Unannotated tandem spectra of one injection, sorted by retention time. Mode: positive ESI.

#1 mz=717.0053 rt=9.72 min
311.2935 = 1000
717.0044 = 565
312.2967 = 273
283.2615 = 109
313.3021 = 35
307.2644 = 28
269.2432 = 25
284.2636 = 24
95.0864 = 23
377.2153 = 22
421.2390 = 21

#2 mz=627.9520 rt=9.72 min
283.2635 = 1000
311.2927 = 999
255.2304 = 933
227.1995 = 928
256.2366 = 292
228.2020 = 263
312.2932 = 210
284.2645 = 139
133.0835 = 80
257.2414 = 80
625.3099 = 80
95.0862 = 78
347.2214 = 78
399.2798 = 70
137.1352 = 69
256.2138 = 69
233.0225 = 67
377.2144 = 67
283.1967 = 65
165.1677 = 64
311.2103 = 64
461.3110 = 64

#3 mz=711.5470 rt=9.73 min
311.2939 = 1000
312.2974 = 227
283.2621 = 36
313.3014 = 24
133.0858 = 21

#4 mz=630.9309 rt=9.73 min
630.9332 = 1000
227.2002 = 898
283.2623 = 799
311.2922 = 758
347.2161 = 357
284.2639 = 344
312.2961 = 328
345.2391 = 254
457.2992 = 201
283.2334 = 184
355.0693 = 176
628.4119 = 164
148.9194 = 160
465.2458 = 160
567.3725 = 160
516.8235 = 156
255.2306 = 152
628.4597 = 143
117.1459 = 139
560.5482 = 139
291.1609 = 135
295.8983 = 135

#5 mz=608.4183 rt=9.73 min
608.4158 = 1000
255.2296 = 371
283.2610 = 267
311.2930 = 146
284.2683 = 91
109.0980 = 78
227.1980 = 78
256.2335 = 60
605.4663 = 58
228.2065 = 41
419.2242 = 33
99.0790 = 32
284.0922 = 32
569.3190 = 32
606.4732 = 30
177.1134 = 29
263.9602 = 29
95.0881 = 29
81.0691 = 27
301.2128 = 27
568.2931 = 27
605.3839 = 27

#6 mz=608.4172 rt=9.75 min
608.4167 = 1000
283.2633 = 403
227.2004 = 380
255.2302 = 358
256.2378 = 137
311.2950 = 120
284.2670 = 112
95.0867 = 102
255.0454 = 62
327.1913 = 62
134.0211 = 58
368.9593 = 58
463.1520 = 58
313.2951 = 57
605.3879 = 57
109.0632 = 55
155.0741 = 55
511.2159 = 55
148.0118 = 53
239.0866 = 53
312.2937 = 53
466.3461 = 53

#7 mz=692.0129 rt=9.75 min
311.2928 = 1000
312.2968 = 219
313.2990 = 38
283.2616 = 27
95.0878 = 25
377.2121 = 24
309.2751 = 22
421.2437 = 21

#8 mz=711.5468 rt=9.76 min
311.2937 = 1000
312.2967 = 193
283.2635 = 39
401.2306 = 35
313.2993 = 28
339.3235 = 27

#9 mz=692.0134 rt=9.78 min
311.2943 = 1000
312.2986 = 253
283.2633 = 32
313.3018 = 25

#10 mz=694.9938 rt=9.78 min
311.2943 = 1000
694.9937 = 586
312.2976 = 274
283.2654 = 50
313.3021 = 39
109.1037 = 30
255.2320 = 28
95.0859 = 25
333.1879 = 20

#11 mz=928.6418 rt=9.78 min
283.2632 = 1000
284.2664 = 183
928.6412 = 87
285.2698 = 40
311.2935 = 36
133.0852 = 35
255.2319 = 28
377.2135 = 26
177.1122 = 21
926.1652 = 21

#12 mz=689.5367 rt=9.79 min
311.2948 = 1000
312.2972 = 218
687.1368 = 52
687.4703 = 45
686.7979 = 42
267.2664 = 26
421.2396 = 21
95.0880 = 20

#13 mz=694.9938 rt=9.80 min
311.2944 = 1000
694.9930 = 644
312.2984 = 253
283.2634 = 74
313.3011 = 40
269.2482 = 37
421.2452 = 26
377.2113 = 25
284.2684 = 22
109.1034 = 21
255.2273 = 21

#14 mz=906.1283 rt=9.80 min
283.2634 = 1000
284.2664 = 227
906.1245 = 64
133.0859 = 30
311.2945 = 28
285.2693 = 26
377.2146 = 23
903.6464 = 22

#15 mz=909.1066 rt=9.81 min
283.2633 = 1000
909.1080 = 431
284.2666 = 236
906.6296 = 90
906.1292 = 53
377.2169 = 53
907.1309 = 45
285.2711 = 33
311.2947 = 31
255.2316 = 30
327.2879 = 20
485.3168 = 20

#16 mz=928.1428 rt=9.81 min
283.2638 = 1000
284.2661 = 188
928.1424 = 86
255.2302 = 68
285.2640 = 52
311.2958 = 44
133.0861 = 34
925.6927 = 31
925.6394 = 29
283.1691 = 25
355.0725 = 24
87.0466 = 24
357.0691 = 23
377.2122 = 22
643.3825 = 21

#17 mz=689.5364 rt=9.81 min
311.2946 = 1000
312.2977 = 248
687.1329 = 48
313.3012 = 45
686.7968 = 34
687.4691 = 26
133.0871 = 24
377.2127 = 24
283.2621 = 23
339.3259 = 20

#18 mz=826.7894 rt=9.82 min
283.2621 = 1000
284.2650 = 160
377.2169 = 143
755.5535 = 90
117.0900 = 85
710.8294 = 83
199.0938 = 77
786.7139 = 75
329.8883 = 73
547.9799 = 71
727.9319 = 70
133.0879 = 68
497.5404 = 68
552.6937 = 68
822.9539 = 68
307.2153 = 66
141.1641 = 65
455.2921 = 65
783.7618 = 65
420.2164 = 63
135.1221 = 61
487.1608 = 61

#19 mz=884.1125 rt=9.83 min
283.2628 = 1000
284.2664 = 192
884.1124 = 60
377.2133 = 28
285.2695 = 26
311.2948 = 24

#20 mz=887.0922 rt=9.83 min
283.2626 = 1000
887.0917 = 526
284.2664 = 219
884.6122 = 82
885.1125 = 53
377.2144 = 47
311.2945 = 40
884.1115 = 39
255.2316 = 32
285.2677 = 27
421.2415 = 22
327.2862 = 20

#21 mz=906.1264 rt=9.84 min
283.2628 = 1000
284.2664 = 181
311.2931 = 60
255.2302 = 45
285.2687 = 39
133.0860 = 33
906.1216 = 25
327.2861 = 24
177.1104 = 23
256.2393 = 21
421.2447 = 21

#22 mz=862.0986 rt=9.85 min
283.2629 = 1000
284.2658 = 173
862.0967 = 42
377.2144 = 24
311.2934 = 22
133.0865 = 21

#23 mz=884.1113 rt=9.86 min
283.2625 = 1000
284.2661 = 185
311.2911 = 70
255.2296 = 64
884.1130 = 56
133.0853 = 38
377.2142 = 30
177.1107 = 28
421.2390 = 28
285.2690 = 22

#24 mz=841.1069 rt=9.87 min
283.2627 = 1000
284.2662 = 244
173.1539 = 27
377.2125 = 24
285.2690 = 23

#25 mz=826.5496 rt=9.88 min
283.2623 = 1000
284.2668 = 161
133.0868 = 110
285.2685 = 77
232.1266 = 62
333.1839 = 56
311.2949 = 55
823.6448 = 53
824.4901 = 51
95.0855 = 50
115.1122 = 49
199.0907 = 43
221.1353 = 42
653.4459 = 42
377.2144 = 41
810.0524 = 41
822.0370 = 41
121.0987 = 39
173.1558 = 39
822.7428 = 38
823.4839 = 38
824.0212 = 36

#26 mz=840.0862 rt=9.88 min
283.2627 = 1000
284.2659 = 185
840.0836 = 36
311.2934 = 25
173.1527 = 21
255.2314 = 21
377.2133 = 20

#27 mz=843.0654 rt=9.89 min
283.2628 = 1000
843.0657 = 855
284.2658 = 233
840.5866 = 76
841.0895 = 37
377.2140 = 37
311.2934 = 33
840.0844 = 33
285.2696 = 30
421.2401 = 26
255.2304 = 23
173.1543 = 22

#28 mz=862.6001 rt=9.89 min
283.2625 = 1000
284.2656 = 231
311.2916 = 65
255.2306 = 49
862.5986 = 35
133.0855 = 27
377.2133 = 27
421.2399 = 23
327.2885 = 21

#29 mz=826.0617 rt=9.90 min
283.2634 = 1000
284.2649 = 274
822.0580 = 263
822.5613 = 196
823.0616 = 94
821.5561 = 63
823.5410 = 52
133.0847 = 49
377.2125 = 48
144.0776 = 47
311.2946 = 45
821.4716 = 39
177.1129 = 38
285.2704 = 38
734.4973 = 37
798.5294 = 35
281.2439 = 33
409.9240 = 33
525.3350 = 33
308.7290 = 32
584.0740 = 32
673.4709 = 32

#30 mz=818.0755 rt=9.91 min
283.2635 = 1000
284.2667 = 171
818.0727 = 36
285.2691 = 25
377.2151 = 24

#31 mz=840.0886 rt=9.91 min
283.2635 = 1000
284.2666 = 186
840.0861 = 45
311.2944 = 43
255.2324 = 31
377.2150 = 26
173.1525 = 26
285.2722 = 23

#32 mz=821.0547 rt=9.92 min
283.2634 = 1000
821.0553 = 991
284.2664 = 235
818.5726 = 52
818.0712 = 37
285.2686 = 37
377.2141 = 34
421.2407 = 28
333.1885 = 24
819.0771 = 23
255.2316 = 21
311.2945 = 20

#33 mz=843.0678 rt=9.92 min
843.0681 = 1000
283.2637 = 978
284.2664 = 233
311.2952 = 67
840.5883 = 65
255.2312 = 53
377.2128 = 53
285.2665 = 49
333.1903 = 36
840.0875 = 32
841.0922 = 31
307.2206 = 25
840.9202 = 25
173.1544 = 25
231.1951 = 24
312.3003 = 21
327.2898 = 21
421.2402 = 20

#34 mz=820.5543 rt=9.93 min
820.5543 = 1000
283.2640 = 853
284.2668 = 189
818.5774 = 39
818.0725 = 30
285.2704 = 27
311.2956 = 25
377.2153 = 24
818.5106 = 19
421.2444 = 17
255.2309 = 17

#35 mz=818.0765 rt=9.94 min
283.2640 = 1000
284.2671 = 172
818.0778 = 44
311.2954 = 36
377.2157 = 29
285.2701 = 23
255.2321 = 23

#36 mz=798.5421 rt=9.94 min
798.5414 = 1000
283.2640 = 829
284.2675 = 161
796.5650 = 33
377.2134 = 30
285.2693 = 30
796.0577 = 26
333.1866 = 25
311.2952 = 20
133.0877 = 18

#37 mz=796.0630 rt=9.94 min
283.2638 = 1000
284.2670 = 239
311.2954 = 34
796.0641 = 31
333.1884 = 30
377.2141 = 30
421.2430 = 23
255.2327 = 21
285.2718 = 21

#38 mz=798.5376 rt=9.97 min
283.2625 = 1000
798.5373 = 618
284.2669 = 290
311.2938 = 120
285.2696 = 89
226.9485 = 88
430.9081 = 63
796.2577 = 59
255.2285 = 57
133.0859 = 56
158.9632 = 52
331.1698 = 52
320.8645 = 51
794.5359 = 50
796.0413 = 50
216.9226 = 49
796.9911 = 46
374.8587 = 42
312.2925 = 41
459.2698 = 38
796.4232 = 38
188.1054 = 37

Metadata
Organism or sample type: Homo sapiens
Mass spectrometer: maXis
Sample: side: Right; clinical group: transplant recipients, chronic illness; time: lab visit; material: face skin swab; extract: methanol 100%; treatment: immunosuppressant therapy after organ transplant; method: reverse phase C18, ESI positive, maXis Impact HD
Data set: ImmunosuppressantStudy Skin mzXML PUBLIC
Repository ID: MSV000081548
